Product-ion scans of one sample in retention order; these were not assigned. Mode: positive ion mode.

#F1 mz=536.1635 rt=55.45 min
|m/z|Abund|
|---|---|
|147.0656|157|
|149.0448|422|
|221.0843|128|
|223.0637|99|
|281.0511|999|
|299.0617|593|
|326.9657|117|
|341.0176|150|
|344.9764|147|
|415.0367|474|

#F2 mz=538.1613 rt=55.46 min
|m/z|Abund|
|---|---|
|147.0656|252|
|149.0448|706|
|281.0511|834|
|282.0515|389|
|283.0483|999|
|299.0615|523|
|300.0620|247|
|301.0591|607|
|346.9737|195|
|417.0349|822|

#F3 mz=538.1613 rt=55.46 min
|m/z|Abund|
|---|---|
|281.0512|95|
|282.0492|46|
|283.0420|131|
|505.1333|480|
|521.1243|999|

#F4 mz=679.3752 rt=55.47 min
|m/z|Abund|
|---|---|
|322.0276|443|
|323.3152|999|
|662.2778|685|

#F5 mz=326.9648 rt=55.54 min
|m/z|Abund|
|---|---|
|132.9837|69|
|139.1251|42|
|175.0025|116|
|198.1178|126|
|221.1780|165|
|251.0334|999|
|310.2820|41|

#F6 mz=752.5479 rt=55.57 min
|m/z|Abund|
|---|---|
|364.3101|763|
|365.3038|999|
|366.3127|513|
|387.3285|319|
|388.3328|551|
|389.3563|420|
|390.3289|340|
|391.3230|483|
|392.3444|228|
|734.6555|609|

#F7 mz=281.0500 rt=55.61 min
|m/z|Abund|
|---|---|
|99.1105|108|
|147.1137|119|
|177.1113|169|
|206.2320|456|
|263.3069|999|
|264.0682|71|
|267.1274|252|
|268.0927|343|
|269.0741|115|

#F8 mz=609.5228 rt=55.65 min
|m/z|Abund|
|---|---|
|133.0708|45|
|149.1462|47|
|213.2190|44|
|269.3255|71|
|279.2892|999|
|285.2672|78|
|305.3294|207|
|311.3034|55|
|517.6605|73|
|591.6567|287|

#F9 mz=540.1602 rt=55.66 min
|m/z|Abund|
|---|---|
|147.0656|248|
|149.0448|639|
|151.0415|449|
|281.0511|294|
|282.0515|310|
|283.0484|999|
|284.0487|339|
|285.0450|457|
|301.0587|664|
|303.0565|240|

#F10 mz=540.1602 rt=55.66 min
|m/z|Abund|
|---|---|
|283.0442|135|
|285.0098|71|
|507.1357|453|
|522.2248|77|
|523.1776|999|

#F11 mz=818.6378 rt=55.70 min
|m/z|Abund|
|---|---|
|184.0169|999|
|552.4571|111|
|633.6121|260|
|677.6953|196|
|720.5716|43|
|758.8980|41|
|759.7023|372|
|760.6966|665|

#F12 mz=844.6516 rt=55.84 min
|m/z|Abund|
|---|---|
|184.1476|74|
|659.7112|291|
|661.7593|52|
|703.8106|47|
|784.6368|172|
|785.6468|999|
|786.7006|909|

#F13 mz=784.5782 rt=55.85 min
|m/z|Abund|
|---|---|
|184.0185|97|
|600.6313|197|
|601.6000|64|
|723.9146|171|
|724.6468|999|
|725.5427|342|

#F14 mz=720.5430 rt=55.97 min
|m/z|Abund|
|---|---|
|184.0731|999|
|185.0766|140|
|186.0773|46|
|579.5255|195|

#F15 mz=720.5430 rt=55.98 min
|m/z|Abund|
|---|---|
|183.9992|112|
|577.5861|103|
|578.6300|254|
|579.5609|999|

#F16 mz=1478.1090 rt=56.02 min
|m/z|Abund|
|---|---|
|692.6219|310|
|717.6931|102|
|718.6508|999|
|732.6603|132|
|744.6459|91|
|760.6708|607|
|774.7496|206|
|786.6481|250|
|969.7792|92|
|1419.0603|108|

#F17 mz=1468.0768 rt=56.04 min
|m/z|Abund|
|---|---|
|706.6874|244|
|707.6726|370|
|708.6898|360|
|733.5977|251|
|734.6795|999|
|748.8086|430|
|760.6727|272|
|761.6507|537|
|762.7717|344|
|775.7078|270|

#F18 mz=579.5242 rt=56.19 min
|m/z|Abund|
|---|---|
|135.0495|163|
|237.1729|159|
|238.2175|158|
|239.2250|497|
|240.2148|409|
|247.2174|230|
|248.2152|206|
|265.2443|999|
|266.2708|961|
|267.2496|197|

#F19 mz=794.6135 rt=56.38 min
|m/z|Abund|
|---|---|
|184.0188|238|
|651.7109|44|
|652.7238|272|
|653.6494|999|

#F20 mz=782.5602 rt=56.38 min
|m/z|Abund|
|---|---|
|146.9818|780|
|184.0734|999|
|185.0770|41|
|467.2536|45|
|577.5189|403|
|599.5007|575|
|723.4938|156|
|782.5695|49|

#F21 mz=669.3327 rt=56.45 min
|m/z|Abund|
|---|---|
|277.2988|103|
|295.2504|999|
|339.9883|385|
|650.4407|48|
|652.1855|928|

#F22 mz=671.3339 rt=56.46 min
|m/z|Abund|
|---|---|
|266.2725|73|
|277.2741|70|
|295.2686|796|
|296.3656|211|
|297.2898|390|
|340.0688|110|
|342.0552|179|
|652.4486|88|
|653.6840|254|
|654.4396|999|

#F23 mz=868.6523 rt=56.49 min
|m/z|Abund|
|---|---|
|586.3694|62|
|683.5853|488|
|685.6856|74|
|808.9378|46|
|809.6790|210|
|810.6729|999|
|850.5471|85|

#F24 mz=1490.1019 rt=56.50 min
|m/z|Abund|
|---|---|
|603.6664|455|
|604.7203|999|
|719.6625|390|
|730.6627|524|
|732.7736|432|
|744.6799|508|
|745.6675|610|
|758.6395|501|
|760.5861|765|
|786.5896|415|

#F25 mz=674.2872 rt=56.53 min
|m/z|Abund|
|---|---|
|311.2569|151|
|362.2539|86|
|364.3664|999|
|373.2955|48|
|415.7082|42|
|644.7914|82|
|655.7046|46|
|656.7058|258|
|657.4934|93|

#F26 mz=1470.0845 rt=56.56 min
|m/z|Abund|
|---|---|
|363.3514|83|
|585.5115|79|
|603.6278|999|
|726.5721|188|
|735.4291|75|
|744.7916|330|
|760.7815|126|
|919.8646|79|
|992.3440|68|
|1452.3645|112|

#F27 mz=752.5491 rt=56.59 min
|m/z|Abund|
|---|---|
|360.2798|294|
|364.2794|443|
|365.2574|532|
|366.2643|233|
|388.3076|252|
|392.3248|732|
|393.3170|999|
|394.3107|534|
|611.5511|799|
|734.5668|436|

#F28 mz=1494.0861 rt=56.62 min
|m/z|Abund|
|---|---|
|603.6240|110|
|732.6407|230|
|733.7196|473|
|734.6405|626|
|747.8348|67|
|748.8279|136|
|760.6663|999|
|761.7036|201|
|768.6577|68|
|774.7673|176|

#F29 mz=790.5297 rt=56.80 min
|m/z|Abund|
|---|---|
|184.0565|132|
|185.0522|51|
|605.6832|502|
|649.6722|980|
|667.6624|65|
|747.6259|999|

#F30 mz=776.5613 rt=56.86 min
|m/z|Abund|
|---|---|
|184.0475|632|
|185.0202|142|
|359.3014|43|
|364.3279|76|
|387.3743|379|
|390.3377|999|
|416.3386|53|
|418.4070|163|
|591.6967|54|
|758.6842|175|

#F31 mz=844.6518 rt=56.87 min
|m/z|Abund|
|---|---|
|184.0706|68|
|659.6879|999|
|703.7357|70|
|785.6707|236|
|786.6646|450|

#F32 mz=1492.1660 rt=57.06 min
|m/z|Abund|
|---|---|
|718.6095|884|
|732.6504|124|
|774.6451|999|
|788.6344|139|
|901.7249|42|
|957.6989|81|
|1433.1108|57|

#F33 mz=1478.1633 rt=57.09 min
|m/z|Abund|
|---|---|
|718.6849|916|
|732.6859|151|
|734.7981|49|
|758.7516|50|
|759.8079|74|
|760.7192|999|
|774.7034|128|
|901.7192|45|
|943.8906|79|
|1419.2366|75|

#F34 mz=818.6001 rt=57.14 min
|m/z|Abund|
|---|---|
|183.9767|999|
|550.3922|138|
|633.6624|442|
|676.6859|45|
|677.6534|74|
|758.6089|92|
|759.6346|569|
|774.5916|50|
|775.6253|49|

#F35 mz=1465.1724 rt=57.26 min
|m/z|Abund|
|---|---|
|719.7161|93|
|720.6429|999|
|721.6475|545|
|734.6809|89|
|744.6201|696|
|745.6520|427|
|746.6965|68|
|758.6654|125|
|759.6367|69|
|927.6143|88|

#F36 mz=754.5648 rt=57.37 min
|m/z|Abund|
|---|---|
|364.2549|840|
|365.2599|999|
|366.2650|462|
|389.3004|284|
|390.2998|544|
|391.2982|360|
|613.6275|208|
|711.5372|236|
|735.6512|125|
|736.6130|353|

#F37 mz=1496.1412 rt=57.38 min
|m/z|Abund|
|---|---|
|720.6690|939|
|721.6536|999|
|722.6580|188|
|735.7915|168|
|774.6589|528|
|775.6781|798|
|776.6627|186|
|788.7423|120|
|789.7032|116|
|958.6951|120|

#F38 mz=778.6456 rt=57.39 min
|m/z|Abund|
|---|---|
|184.0732|999|
|185.0769|361|
|186.0775|382|
|187.0815|72|
|389.3049|86|

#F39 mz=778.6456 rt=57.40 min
|m/z|Abund|
|---|---|
|184.0051|120|
|389.3699|372|
|390.3411|999|
|391.3207|66|
|392.3714|116|
|393.3433|110|
|394.3641|59|
|593.6932|66|
|637.6442|434|
|760.6640|190|

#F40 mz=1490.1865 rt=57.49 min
|m/z|Abund|
|---|---|
|720.6772|76|
|744.6572|749|
|745.6653|319|
|746.6639|999|
|758.6598|129|
|760.6912|102|
|770.6611|62|
|927.6880|81|
|929.7435|46|
|1431.1134|55|

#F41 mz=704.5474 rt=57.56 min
|m/z|Abund|
|---|---|
|339.2902|190|
|340.2812|290|
|341.2811|162|
|364.2741|730|
|365.2674|999|
|366.2452|500|
|390.2841|74|
|391.3409|113|
|685.5344|124|
|686.5890|298|

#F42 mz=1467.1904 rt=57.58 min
|m/z|Abund|
|---|---|
|720.6295|964|
|721.6581|477|
|734.6484|136|
|735.6970|65|
|746.6899|999|
|747.6642|507|
|760.6978|153|
|761.7628|78|
|929.8409|67|
|1408.2194|70|

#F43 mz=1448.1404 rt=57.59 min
|m/z|Abund|
|---|---|
|603.6715|62|
|604.6901|72|
|605.7097|57|
|744.7598|107|
|745.7333|133|
|746.6946|999|

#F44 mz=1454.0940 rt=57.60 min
|m/z|Abund|
|---|---|
|124.9994|49|
|184.0732|999|
|185.0764|52|
|279.2675|45|
|339.2894|153|
|364.2613|74|
|389.3056|255|
|1021.5106|45|

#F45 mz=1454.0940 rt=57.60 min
|m/z|Abund|
|---|---|
|364.2640|346|
|389.3362|191|
|561.6897|62|
|611.6039|114|
|702.5828|334|
|734.7682|50|
|751.7778|70|
|752.6605|999|
|924.9086|104|
|974.8092|110|

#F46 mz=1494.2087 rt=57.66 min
|m/z|Abund|
|---|---|
|746.6760|833|
|747.6692|999|
|748.6653|239|
|760.7366|113|
|761.7090|146|
|762.7142|40|
|929.8291|58|
|930.7554|80|
|1434.2426|50|

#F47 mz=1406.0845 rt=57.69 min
|m/z|Abund|
|---|---|
|339.2624|215|
|364.1823|458|
|365.2993|229|
|561.6254|108|
|562.5874|141|
|702.4791|615|
|703.5148|999|
|704.6470|394|
|925.9489|184|
|926.9031|238|

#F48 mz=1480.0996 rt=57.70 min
|m/z|Abund|
|---|---|
|720.6011|987|
|732.6604|237|
|733.7051|172|
|734.6230|859|
|746.6206|999|
|747.6826|308|
|748.6820|184|
|760.6554|711|
|943.6338|167|
|1421.2441|166|

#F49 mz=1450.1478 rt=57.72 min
|m/z|Abund|
|---|---|
|364.3012|59|
|606.7949|54|
|703.6338|71|
|718.5818|52|
|744.7899|86|
|745.8629|48|
|746.6129|663|
|747.6343|999|
|748.7173|746|
|929.7864|85|

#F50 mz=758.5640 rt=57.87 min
|m/z|Abund|
|---|---|
|183.9822|191|
|294.3123|111|
|617.6154|999|

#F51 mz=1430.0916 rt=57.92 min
|m/z|Abund|
|---|---|
|339.3333|276|
|364.2538|287|
|390.2476|523|
|587.6542|151|
|702.5176|579|
|703.5988|306|
|728.5874|999|
|729.6366|732|
|950.8331|168|
|951.8937|333|

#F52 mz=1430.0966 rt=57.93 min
|m/z|Abund|
|---|---|
|339.2786|223|
|364.2435|221|
|390.2698|428|
|462.3113|47|
|561.6345|114|
|587.5493|158|
|702.5869|604|
|710.6205|56|
|728.5717|999|
|950.8016|414|

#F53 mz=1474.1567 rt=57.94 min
|m/z|Abund|
|---|---|
|308.1086|122|
|563.9176|72|
|630.7889|94|
|744.8300|272|
|746.7003|880|
|772.7425|999|
|774.5956|153|
|994.9266|276|
|1400.3561|218|
|1438.6460|131|

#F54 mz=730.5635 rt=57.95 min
|m/z|Abund|
|---|---|
|184.0730|298|
|339.2889|616|
|340.2924|999|
|341.2951|594|
|390.2763|79|
|391.2798|132|
|392.2822|96|

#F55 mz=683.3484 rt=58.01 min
|m/z|Abund|
|---|---|
|291.3083|165|
|309.3388|999|
|340.0596|283|
|537.6102|374|
|559.6216|169|
|562.6502|146|
|563.6401|153|
|584.6491|157|
|585.7230|112|
|666.2568|806|

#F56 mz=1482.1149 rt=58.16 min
|m/z|Abund|
|---|---|
|719.9686|133|
|720.7542|999|
|734.7118|377|
|735.7920|245|
|746.8811|315|
|747.7889|298|
|748.8512|184|
|762.7435|595|
|763.7708|114|
|776.7635|158|

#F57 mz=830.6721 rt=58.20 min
|m/z|Abund|
|---|---|
|183.9559|999|
|470.3791|122|
|631.6990|746|
|645.6992|876|
|647.7632|112|
|689.6948|359|
|771.5545|960|
|772.7391|302|
|787.5114|449|
|812.6365|185|

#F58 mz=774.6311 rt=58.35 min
|m/z|Abund|
|---|---|
|164.0083|56|
|184.0732|999|
|185.0768|171|
|186.0776|50|
|633.5217|70|
|731.4988|137|

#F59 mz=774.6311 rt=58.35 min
|m/z|Abund|
|---|---|
|184.0500|846|
|185.0214|153|
|414.3395|71|
|633.6456|175|
|651.7226|80|
|731.5959|999|

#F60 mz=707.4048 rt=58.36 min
|m/z|Abund|
|---|---|
|184.0062|121|
|321.9856|444|
|333.3622|270|
|351.3570|999|
|609.6198|44|
|689.7749|96|
|690.4029|379|

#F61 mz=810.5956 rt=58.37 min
|m/z|Abund|
|---|---|
|146.9818|999|
|184.0733|777|
|467.2540|44|
|605.5508|475|
|606.5540|95|
|627.5321|746|
|628.5359|149|
|751.5245|244|
|752.5288|57|
|810.5984|100|

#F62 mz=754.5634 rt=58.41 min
|m/z|Abund|
|---|---|
|361.2901|169|
|362.2915|261|
|363.2825|151|
|390.2634|70|
|392.3132|685|
|393.3257|999|
|394.3123|519|
|613.6002|240|
|735.6577|71|
|736.6303|280|

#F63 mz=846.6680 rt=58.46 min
|m/z|Abund|
|---|---|
|184.0510|198|
|660.8458|56|
|661.7172|292|
|663.6940|67|
|705.6927|62|
|786.5336|133|
|787.6809|584|
|788.6956|999|

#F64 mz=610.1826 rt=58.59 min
|m/z|Abund|
|---|---|
|149.0449|142|
|221.0844|311|
|239.0950|86|
|266.9990|125|
|281.0512|209|
|285.0097|195|
|299.0618|126|
|355.0701|999|
|400.9847|153|
|415.0369|107|

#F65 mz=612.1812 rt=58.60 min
|m/z|Abund|
|---|---|
|149.0448|225|
|221.0843|395|
|266.9988|136|
|281.0511|197|
|283.0482|140|
|285.0094|181|
|355.0700|676|
|356.0704|488|
|357.0674|999|
|402.9822|179|

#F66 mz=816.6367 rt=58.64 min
|m/z|Abund|
|---|---|
|184.0002|999|
|184.9901|270|
|185.9981|86|
|757.6664|116|

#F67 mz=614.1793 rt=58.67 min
|m/z|Abund|
|---|---|
|149.0449|186|
|221.0846|243|
|223.0809|290|
|283.0483|221|
|287.0065|208|
|355.0704|197|
|356.0713|253|
|357.0676|999|
|358.0683|512|
|359.0656|583|

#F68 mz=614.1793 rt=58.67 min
|m/z|Abund|
|---|---|
|221.1137|48|
|283.0483|61|
|355.1087|181|
|356.1177|269|
|357.0912|999|
|358.1049|520|
|359.0901|656|
|373.1160|60|
|581.0800|98|
|597.1978|51|

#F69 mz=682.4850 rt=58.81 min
|m/z|Abund|
|---|---|
|282.0710|90|
|371.2383|95|
|398.1480|97|
|409.3958|104|
|416.4196|102|
|442.3008|124|
|536.7434|148|
|537.7050|91|
|664.5706|735|
|665.6609|999|

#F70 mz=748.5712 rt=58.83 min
|m/z|Abund|
|---|---|
|184.0500|168|
|605.6794|87|
|606.7824|172|
|607.7036|999|

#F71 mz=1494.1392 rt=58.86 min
|m/z|Abund|
|---|---|
|605.6678|388|
|606.7125|999|
|607.6746|328|
|732.6943|59|
|746.7167|351|
|747.7477|422|
|748.6332|242|
|760.8031|63|
|773.7629|64|
|1348.6688|73|

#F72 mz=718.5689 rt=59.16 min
|m/z|Abund|
|---|---|
|184.0012|672|
|339.2902|185|
|340.3140|280|
|378.3085|766|
|379.2982|999|
|380.2833|478|
|392.3505|191|
|393.3295|283|
|577.5895|561|
|700.6475|308|

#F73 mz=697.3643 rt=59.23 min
|m/z|Abund|
|---|---|
|305.3320|198|
|323.3176|999|
|340.0255|267|
|678.8245|49|
|679.7573|129|
|680.4040|467|

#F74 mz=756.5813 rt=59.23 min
|m/z|Abund|
|---|---|
|146.9817|97|
|184.0733|123|
|363.2895|563|
|364.2924|999|
|365.2955|632|
|392.2946|107|
|392.3186|102|
|393.2959|172|
|394.2986|92|
|697.5161|192|

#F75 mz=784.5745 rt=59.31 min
|m/z|Abund|
|---|---|
|146.9818|167|
|184.0733|999|
|579.5328|73|
|601.5153|153|
|643.5655|187|
|725.5034|127|
|784.5823|102|

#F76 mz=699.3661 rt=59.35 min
|m/z|Abund|
|---|---|
|305.3771|200|
|323.3309|999|
|324.3371|483|
|325.3744|474|
|340.1088|186|
|341.0675|128|
|342.1061|294|
|680.8104|58|
|682.2839|881|

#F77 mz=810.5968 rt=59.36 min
|m/z|Abund|
|---|---|
|146.9818|999|
|184.0733|440|
|467.2536|59|
|605.5507|533|
|627.5318|736|
|751.5240|196|
|810.5988|75|

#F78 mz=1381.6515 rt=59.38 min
|m/z|Abund|
|---|---|
|752.6982|227|
|760.6774|149|
|788.6682|275|
|814.6877|999|
|815.9233|457|
|1177.9320|152|
|1229.8069|232|
|1322.1232|138|
|1323.4703|219|
|1364.2648|400|

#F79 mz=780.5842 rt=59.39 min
|m/z|Abund|
|---|---|
|387.3280|182|
|388.3462|326|
|392.3577|706|
|393.3470|801|
|394.3350|333|
|418.3591|317|
|421.3648|171|
|639.6465|999|
|721.5803|389|
|762.6549|278|

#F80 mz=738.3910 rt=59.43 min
|m/z|Abund|
|---|---|
|294.2732|163|
|295.2640|156|
|378.2667|101|
|400.2497|51|
|597.6899|50|
|615.6642|48|
|695.5476|999|

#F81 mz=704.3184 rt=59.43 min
|m/z|Abund|
|---|---|
|150.1673|74|
|180.1276|74|
|184.0730|798|
|317.8673|68|
|387.2851|65|
|390.9831|68|
|501.8601|70|
|646.3600|67|
|680.0183|74|
|704.3234|999|

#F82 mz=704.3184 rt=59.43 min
|m/z|Abund|
|---|---|
|184.0214|756|
|339.3773|170|
|340.4124|363|
|364.2520|771|
|365.2905|999|
|366.3262|211|
|392.3559|205|
|563.6655|785|
|685.7195|259|
|686.7125|437|

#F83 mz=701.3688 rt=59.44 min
|m/z|Abund|
|---|---|
|306.7909|77|
|308.3748|69|
|337.2611|100|
|342.0321|213|
|364.3234|104|
|365.3900|164|
|641.7015|74|
|657.5120|79|
|683.0964|68|
|684.2643|999|

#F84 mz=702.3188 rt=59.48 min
|m/z|Abund|
|---|---|
|184.0980|333|
|339.3997|224|
|340.4042|239|
|364.2770|999|
|365.2940|610|
|391.3911|50|
|605.0591|56|
|684.6847|105|
|685.7307|341|

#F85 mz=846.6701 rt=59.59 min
|m/z|Abund|
|---|---|
|661.6851|999|
|705.7421|213|
|787.6401|152|
|788.6400|70|
|803.7169|115|

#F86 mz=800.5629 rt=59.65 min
|m/z|Abund|
|---|---|
|183.9465|999|
|184.9584|64|
|658.6515|86|
|659.6030|179|
|677.6915|56|
|740.5625|72|
|757.5740|577|
|781.7341|75|
|782.7332|67|

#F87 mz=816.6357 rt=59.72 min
|m/z|Abund|
|---|---|
|183.9708|999|
|184.9980|252|
|185.9843|66|
|757.6031|101|

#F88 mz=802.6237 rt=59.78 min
|m/z|Abund|
|---|---|
|184.0014|704|
|185.0157|45|
|603.6182|97|
|617.6280|42|
|640.7233|77|
|660.7089|43|
|661.6836|193|
|679.6765|89|
|758.6494|188|
|759.6287|999|

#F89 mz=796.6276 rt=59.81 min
|m/z|Abund|
|---|---|
|183.9902|313|
|655.6003|999|
|736.6313|160|
|737.5846|104|

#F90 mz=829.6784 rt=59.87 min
|m/z|Abund|
|---|---|
|183.9958|999|
|630.6707|113|
|667.7407|150|
|786.7208|87|
|811.7585|406|

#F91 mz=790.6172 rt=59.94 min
|m/z|Abund|
|---|---|
|146.9817|69|
|184.0732|999|
|185.0768|206|
|186.0776|185|
|668.5943|90|
|733.5132|51|

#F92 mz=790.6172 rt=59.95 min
|m/z|Abund|
|---|---|
|183.9818|169|
|361.2688|78|
|387.2816|426|
|406.3025|999|
|432.3421|381|
|606.6258|65|
|607.6015|343|
|651.6052|120|
|733.5750|114|
|774.5801|168|

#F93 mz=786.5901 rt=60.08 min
|m/z|Abund|
|---|---|
|183.9817|999|
|631.6212|42|
|645.6293|144|
|726.5684|136|
|727.5656|47|

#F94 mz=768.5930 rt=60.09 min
|m/z|Abund|
|---|---|
|146.9818|375|
|164.0084|174|
|184.0734|999|
|363.2897|108|
|379.3209|310|
|563.5404|309|
|585.5232|154|
|605.5508|192|
|627.5305|250|
|709.5145|550|

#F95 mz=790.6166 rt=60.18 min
|m/z|Abund|
|---|---|
|184.0322|705|
|184.9990|149|
|186.0161|42|
|605.6352|999|

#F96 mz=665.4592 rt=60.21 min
|m/z|Abund|
|---|---|
|496.2689|123|
|497.2713|143|
|551.3288|55|
|552.3320|505|
|553.3351|999|
|608.3948|130|
|609.3975|444|
|665.4498|70|

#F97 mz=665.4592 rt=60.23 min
|m/z|Abund|
|---|---|
|552.4385|97|
|553.4332|104|
|607.7076|94|
|608.5590|830|
|609.4527|999|

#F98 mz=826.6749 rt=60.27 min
|m/z|Abund|
|---|---|
|184.0734|999|
|185.0770|118|
|186.0773|44|
|222.0138|70|

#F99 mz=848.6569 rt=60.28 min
|m/z|Abund|
|---|---|
|184.0735|180|
|848.6588|999|

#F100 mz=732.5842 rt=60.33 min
|m/z|Abund|
|---|---|
|184.0735|999|
|339.2897|227|
|340.2930|362|
|341.2960|214|
|364.2616|89|
|365.2651|137|
|366.2673|67|
|367.3213|443|
|368.3245|820|
|369.3270|584|

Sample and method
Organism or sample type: Homo sapiens
MS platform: LTQ Orbitrap Velos
Sample: material: Calu-3 2B4 cells; treatment: mock infection; method: lipidomics, positive mode; time: 0 hours
Data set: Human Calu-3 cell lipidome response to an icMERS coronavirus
